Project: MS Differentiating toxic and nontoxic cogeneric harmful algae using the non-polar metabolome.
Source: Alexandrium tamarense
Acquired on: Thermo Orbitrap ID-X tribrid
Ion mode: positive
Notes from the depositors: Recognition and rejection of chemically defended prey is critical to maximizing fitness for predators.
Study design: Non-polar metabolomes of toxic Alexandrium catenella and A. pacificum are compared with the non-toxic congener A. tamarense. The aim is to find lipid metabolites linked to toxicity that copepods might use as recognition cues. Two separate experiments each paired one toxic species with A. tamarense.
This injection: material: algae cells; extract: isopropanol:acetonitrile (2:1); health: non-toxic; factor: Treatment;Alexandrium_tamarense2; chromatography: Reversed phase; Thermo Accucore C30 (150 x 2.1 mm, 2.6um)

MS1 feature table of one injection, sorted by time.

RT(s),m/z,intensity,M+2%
523,1028.880,9.1e5,41
524,1007.804,1.5e6,30
525,1118.932,2.1e6,-
525,1072.927,8.8e5,36
525,861.731,7.5e5,-
525,856.776,5.1e6,19
525,981.788,1.4e6,26
525,1060.927,9.2e5,32
526,1046.911,1.1e6,28
526,413.266,1.0e6,-
527,1026.849,7.5e5,-
527,1042.901,1.1e6,-
528,479.392,1.9e6,-
528,1416.159,1.4e6,58
528,369.352,3.4e6,5
528,719.574,1.5e6,14
529,1168.948,2.1e6,32
529,1000.833,2.1e6,-
529,1043.904,8.7e5,22
529,1194.964,7.2e5,-
529,1145.951,1.5e6,-
530,926.817,3.9e6,17
530,905.757,9.3e5,16
530,970.880,1.3e6,20
530,984.896,8.9e5,18
530,1080.911,8.1e5,36
530,1573.387,7.2e5,64
531,904.833,2.8e6,12
531,1144.948,1.7e6,-
531,932.864,1.0e6,-
531,1547.371,7.4e5,68
531,887.746,1.1e6,23
531,1740.524,7.7e5,52
532,1735.569,2.8e6,67
532,903.812,1.3e6,-
532,966.885,1.0e6,-
533,577.519,1.6e6,-
533,892.833,1.0e6,-
533,1714.509,2.2e6,72
533,952.869,2.1e6,12
533,906.849,1.9e6,-
533,1715.544,1.5e6,71
533,1741.559,9.8e5,54
533,1241.063,9.4e5,36
533,880.824,7.8e5,-
534,1688.493,3.7e6,68
534,879.821,2.3e6,10
534,1662.478,1.4e6,47
534,173.449,8.6e5,-
534,902.854,7.6e5,-
534,1657.523,3.8e6,68
534,551.503,9.7e5,-
534,871.715,7.7e5,-
534,173.448,7.5e5,-
535,908.864,4.1e6,27
535,829.726,3.6e6,15
535,886.822,3.3e6,22
535,962.854,7.7e5,-
536,902.817,4.0e6,14
536,1311.172,1.7e6,62
536,664.603,1.6e6,-
536,1026.849,9.6e5,25
537,1170.964,4.2e6,-
537,1120.948,3.4e6,36
538,1002.849,2.5e6,25
538,1068.917,1.0e6,26
538,1125.903,9.9e5,26
538,996.896,7.3e5,26
539,978.864,3.9e6,29
539,931.773,7.7e5,26
540,1175.919,1.2e6,-
540,804.781,1.2e6,20
540,874.859,7.1e5,21
541,742.650,1.5e6,15
542,1156.927,1.9e6,39
543,884.807,1.4e6,-
543,990.937,1.1e6,34
544,1146.964,2.1e6,33
544,1094.932,1.1e6,-
544,1201.934,8.1e5,41
545,1196.979,3.1e6,34
545,1028.864,2.7e6,33
545,928.833,1.8e6,-
545,983.804,1.3e6,25
545,912.838,2.7e6,26
545,1048.927,9.2e5,28
545,1584.218,7.7e5,65
546,907.772,4.9e6,24
546,986.911,4.3e6,21
546,864.802,1.6e6,16
546,930.849,1.2e6,22
546,957.788,5.1e6,21
546,1036.927,2.8e6,30
547,1022.911,3.6e6,30
547,1158.958,2.3e6,45
547,808.776,2.1e6,13
548,1172.979,1.4e6,35
548,1222.995,1.1e6,46
549,852.838,1.4e6,16
549,862.822,1.3e6,17
